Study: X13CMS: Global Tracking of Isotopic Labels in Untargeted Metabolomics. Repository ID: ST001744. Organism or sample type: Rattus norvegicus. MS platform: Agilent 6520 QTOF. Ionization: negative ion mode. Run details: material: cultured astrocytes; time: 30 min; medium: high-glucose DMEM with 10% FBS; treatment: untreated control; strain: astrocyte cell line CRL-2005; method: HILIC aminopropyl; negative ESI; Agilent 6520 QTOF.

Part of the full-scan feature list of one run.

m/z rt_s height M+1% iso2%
1333.575 90 4.1e3 75 -
919.552 90 3.4e3 65 -
812.400 91 1.0e4 54 -
828.398 91 8.8e3 56 -
861.373 91 7.4e3 57 -
701.392 91 5.6e3 - -
954.645 91 3.6e3 67 -
726.421 91 2.9e3 - -
635.285 91 2.4e3 - -
844.393 92 7.7e3 53 -
485.064 92 5.6e3 42 -
788.427 92 4.9e3 68 -
435.282 92 4.8e3 - -
742.433 92 4.6e3 52 -
860.392 92 4.4e3 - -
749.387 92 4.2e3 - -
718.386 92 3.8e3 - -
459.326 92 3.7e3 - -
239.066 92 3.5e3 - -
684.357 92 3.2e3 - -
592.297 92 3.1e3 - -
582.286 92 2.6e3 - -
830.438 92 2.4e3 - -
809.390 93 1.0e4 60 -
806.417 93 6.6e3 70 -
598.274 93 6.1e3 - -
508.278 93 6.0e3 43 -
764.387 93 5.5e3 - -
686.367 93 4.7e3 - -
702.368 93 4.2e3 - -
822.418 93 2.4e3 - -
671.260 94 1.0e4 - -
384.308 94 8.9e3 - -
556.261 94 5.7e3 - -
403.062 94 5.6e3 - -
265.178 96 9.8e3 - -
445.346 96 9.0e3 - -
563.461 96 8.8e3 - -
1003.704 96 6.4e3 - -
389.066 96 6.2e3 - -
